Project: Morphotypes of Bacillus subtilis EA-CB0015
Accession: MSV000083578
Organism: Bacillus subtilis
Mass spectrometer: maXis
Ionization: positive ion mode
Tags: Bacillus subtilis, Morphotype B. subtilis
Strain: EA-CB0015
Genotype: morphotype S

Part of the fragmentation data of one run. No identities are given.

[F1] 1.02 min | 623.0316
++++ over 70%: m/z 540.005,623.031
+++ 30 to 70%: m/z 477.989,558.015
++ 10 to 30%: m/z 475.993,393.969,455.988,415.972,331.952,413.977,541.008
+ up to 10%: m/z 287.948,289.942,351.960,457.983,125.992,290.929,269.936,333.948,373.963,329.956,559.019,352.944,395.966,478.979,353.954,291.934,311.948

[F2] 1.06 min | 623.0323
++++ over 70%: m/z 540.006,623.032
+++ 30 to 70%: m/z 477.988,558.016
++ 10 to 30%: m/z 393.970,475.993,455.986,415.974,413.976,541.007,331.953
+ up to 10%: m/z 351.962,457.982,289.942,478.986,290.928,559.022,395.966,353.955,373.963,329.957,291.938,287.947,269.937,391.976,125.992,309.952,371.968

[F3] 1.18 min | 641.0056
++++ over 70%: m/z 602.019
++ 10 to 30%: m/z 603.022,641.001,582.016,477.996,352.035
+ up to 10%: m/z 438.060,205.059,325.115,381.117,153.102,248.978,261.151,287.949

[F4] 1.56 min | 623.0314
++++ over 70%: m/z 540.005,623.032
+++ 30 to 70%: m/z 477.988,558.014
++ 10 to 30%: m/z 393.969,475.992,455.988,413.976,415.970,331.952,541.008
+ up to 10%: m/z 351.959,457.983,353.952,289.941,373.964,269.934,478.988,395.967,291.939,290.928,333.949,559.018,274.931,391.974,329.958,311.947,287.946

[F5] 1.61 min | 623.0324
++++ over 70%: m/z 540.006,623.031
+++ 30 to 70%: m/z 477.989,558.017
++ 10 to 30%: m/z 393.970,475.994,455.987,413.977,415.972,331.953,541.009
+ up to 10%: m/z 351.960,289.944,457.982,353.953,333.950,478.990,287.948,373.962,269.938,290.929,291.939,395.965,309.948,411.980,125.993,559.019,329.958

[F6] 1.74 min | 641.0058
++++ over 70%: m/z 602.025
++ 10 to 30%: m/z 455.976,562.008
+ up to 10%: m/z 518.002,540.000,520.000,604.042,603.028,369.125,485.359,496.977,518.997,532.256,584.826,450.066,549.034,637.982,352.026,541.988,203.097,476.927,485.134,286.124,521.020,337.828,385.122

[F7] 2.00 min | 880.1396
++++ over 70%: m/z 259.114
++ 10 to 30%: m/z 260.119,259.075
+ up to 10%: m/z 261.126

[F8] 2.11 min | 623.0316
++++ over 70%: m/z 540.006,623.033
+++ 30 to 70%: m/z 477.989,558.017
++ 10 to 30%: m/z 475.993,393.969,455.987,415.970,413.977,331.954,541.009
+ up to 10%: m/z 351.959,289.944,457.983,373.965,329.959,287.947,395.966,291.938,478.987,353.957,494.001,352.943,125.992,269.934,204.975,290.930,333.948

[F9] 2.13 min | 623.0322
++++ over 70%: m/z 540.006,623.032
+++ 30 to 70%: m/z 477.990,558.017
++ 10 to 30%: m/z 475.994,393.970,455.987,415.973,331.953,413.977,541.008
+ up to 10%: m/z 351.957,289.943,457.984,287.947,478.991,269.937,559.021,290.927,329.959,291.938,333.949,352.943,125.992,353.955,391.976,395.966,311.946

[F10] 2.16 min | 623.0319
++++ over 70%: m/z 540.005,623.031
+++ 30 to 70%: m/z 477.990,558.017
++ 10 to 30%: m/z 393.971,475.992,455.986,413.976,415.971,331.954,541.009
+ up to 10%: m/z 351.959,289.944,457.986,395.968,559.014,478.987,269.936,373.966,353.955,333.948,291.938,125.992,287.947,290.928

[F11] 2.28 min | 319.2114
++++ over 70%: m/z 319.213,209.126
+++ 30 to 70%: m/z 125.071,139.122
++ 10 to 30%: m/z 190.133,154.074,192.106
+ up to 10%: m/z 205.137,179.116,110.077,136.077,112.077,189.125,111.046,130.063,107.050,197.106,285.888,139.079,186.020,144.136,262.894,126.077,146.065,164.108,181.140,111.088,238.115

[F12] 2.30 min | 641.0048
++++ over 70%: m/z 602.026
++ 10 to 30%: m/z 582.014,603.026
+ up to 10%: m/z 517.996,345.163,562.005,226.117,152.045,138.055,310.285,337.213,583.020,256.142,455.983,615.304,460.008,538.003,281.079,455.246,245.075,249.071,322.128,381.111,129.100,186.055,288.021

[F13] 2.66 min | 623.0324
++++ over 70%: m/z 540.005,623.031
+++ 30 to 70%: m/z 477.989,558.016
++ 10 to 30%: m/z 475.994,393.970,455.987,413.976,415.970,331.952,541.009
+ up to 10%: m/z 351.960,289.944,457.983,287.948,395.965,269.935,373.960,478.987,329.957,353.956,291.937,559.018,333.949,352.944,290.928,391.972,311.946

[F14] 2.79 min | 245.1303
++++ over 70%: m/z 97.078
+++ 30 to 70%: m/z 107.049,103.056,199.123
++ 10 to 30%: m/z 211.149,98.080,104.059,146.060,131.051,142.069,226.134,137.105,98.983,214.084,188.099,140.001,229.137,183.112,230.133,108.043,154.067,110.080,149.105,174.138,186.102,189.137,156.089
+ up to 10%: m/z 218.165

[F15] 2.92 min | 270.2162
++++ over 70%: m/z 139.123
++ 10 to 30%: m/z 153.136,111.095
+ up to 10%: m/z 140.128,122.096,137.107,155.149,176.110,130.088,144.102,120.081,239.140,199.120,98.096,149.111,109.076,175.094,136.100

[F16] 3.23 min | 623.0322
++++ over 70%: m/z 540.005,623.031
+++ 30 to 70%: m/z 477.989,558.017
++ 10 to 30%: m/z 393.971,475.993,455.987,413.978,415.973,331.952,541.011
+ up to 10%: m/z 351.958,289.943,457.980,395.963,287.947,291.941,290.929,125.992,559.020,373.964,353.955,478.989,311.947,245.936,247.931,333.948,329.959

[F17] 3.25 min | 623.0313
++++ over 70%: m/z 540.006,623.031
+++ 30 to 70%: m/z 477.989,558.018
++ 10 to 30%: m/z 393.970,475.993,455.988,413.977,415.971,331.954,541.011
+ up to 10%: m/z 351.959,457.983,353.955,289.943,478.985,269.937,329.958,373.963,395.965,290.930,287.948,291.939,559.020,333.949,204.975,349.962,247.932

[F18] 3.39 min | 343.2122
++++ over 70%: m/z 139.123
++ 10 to 30%: m/z 111.091,140.126
+ up to 10%: m/z 188.071,124.101,146.061,156.135,183.098,239.122,180.103,144.071,109.077,130.062,166.096,158.099,114.090,220.195,258.117,129.093,97.076,98.098,267.143,327.238,132.086,189.119,215.079,123.094,180.079

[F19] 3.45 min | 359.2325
++++ over 70%: m/z 359.233
++ 10 to 30%: m/z 293.685,350.222,237.147,350.726,96.080
+ up to 10%: m/z 114.094,135.094,260.117,122.099,227.175,327.246,149.109,195.116,120.996,249.122,262.078,227.095,103.055,256.132,293.955,260.094,123.078,209.158,223.081,138.119,123.094,294.183

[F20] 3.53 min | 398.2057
++++ over 70%: m/z 190.134
+++ 30 to 70%: m/z 354.215
++ 10 to 30%: m/z 398.206,207.148,189.139,191.139
+ up to 10%: m/z 355.220,301.153,239.154,165.137,122.097,218.165,241.164,192.148,150.115,205.155,234.124,107.051,149.060,185.114,204.148,149.107

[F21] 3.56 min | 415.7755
++++ over 70%: m/z 415.778
+ up to 10%: m/z 293.680,205.095,396.278,300.264,114.091,373.160,322.246,371.155,301.188,184.097,294.188,360.168,372.182,413.710,161.106,188.060,210.075,388.240,286.166,295.095,143.037,167.082,254.140,214.079,396.241,331.206,313.206

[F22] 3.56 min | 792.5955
++++ over 70%: m/z 792.597
++ 10 to 30%: m/z 774.583,775.587
+ up to 10%: m/z 209.165,679.501,228.157,775.529,436.332,227.176,322.256,661.493,549.417,540.012,144.046,470.387,680.538,112.027,341.394,763.270,454.334,776.604,453.356,435.344,114.096,432.112,671.801,686.869,180.043

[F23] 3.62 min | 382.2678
++++ over 70%: m/z 263.211
+++ 30 to 70%: m/z 281.223
++ 10 to 30%: m/z 320.268,382.264
+ up to 10%: m/z 264.212,321.271,282.232,262.221,331.215,212.140,206.196,238.149,122.100,220.111,137.108,223.171,112.073,145.025,338.254,198.124,109.101,130.067,213.151,338.276,380.202,165.094,277.246,277.220

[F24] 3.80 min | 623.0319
++++ over 70%: m/z 540.006,623.032
+++ 30 to 70%: m/z 477.990,558.018
++ 10 to 30%: m/z 475.993,393.969,455.986,415.970,413.977,331.953,541.009
+ up to 10%: m/z 351.959,289.941,457.983,559.019,353.953,290.927,333.948,395.964,291.939,267.942,478.988,373.963,287.945,311.949,329.957,269.936,416.960

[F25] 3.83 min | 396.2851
++++ over 70%: m/z 277.227
+++ 30 to 70%: m/z 334.282
++ 10 to 30%: m/z 396.282,295.236,278.228,352.255
+ up to 10%: m/z 335.287,296.235,378.276,291.238,316.276,353.256,276.240,290.260,135.089,206.115

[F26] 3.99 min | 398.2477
++++ over 70%: m/z 398.247
+++ 30 to 70%: m/z 291.241
++ 10 to 30%: m/z 309.254,380.243,396.280,293.206,292.240,378.278,196.083,316.268,396.234,334.289,334.230
+ up to 10%: m/z 336.248,274.137,113.963,395.960,323.227,204.971,369.958,375.962,179.061,246.889,337.247,339.278,380.207,350.285,360.276

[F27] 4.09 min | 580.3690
++++ over 70%: m/z 120.067
+++ 30 to 70%: m/z 382.293
++ 10 to 30%: m/z 364.286
+ up to 10%: m/z 383.290,102.057,245.096,103.060,365.283,256.204,309.172,400.304,263.229,135.092,210.044,217.138,343.161,385.229,336.280,381.164,307.077,155.116,161.141,376.212,276.134,290.045,390.187,480.131,300.159

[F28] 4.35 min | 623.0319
++++ over 70%: m/z 540.006,623.032
+++ 30 to 70%: m/z 477.990,558.017
++ 10 to 30%: m/z 475.994,393.970,455.987,413.978,415.972,331.954,541.009,351.960
+ up to 10%: m/z 289.945,457.985,478.986,125.992,269.934,559.016,290.928,291.937,353.955,395.964,333.953,274.931,309.953,329.958,287.946,352.945

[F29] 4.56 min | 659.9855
++++ over 70%: m/z 658.346
++ 10 to 30%: m/z 596.341,396.274,640.328
+ up to 10%: m/z 557.297,558.314,378.258,303.067,334.270,597.341,539.291,531.263,602.024,142.049,641.335,614.315,350.196,285.054,438.275,488.221,478.297,365.313,612.335,304.070,379.262,397.201,596.255

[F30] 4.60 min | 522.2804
++++ over 70%: m/z 136.076
+++ 30 to 70%: m/z 184.206
++ 10 to 30%: m/z 278.112,212.103,209.190,233.090,299.137,184.107,261.085,137.080,313.248,392.157
+ up to 10%: m/z 281.125,250.116,323.232,185.206,209.090,101.075,107.050,427.286,119.049,295.143,167.081,202.087,184.071,208.105,409.274,375.134
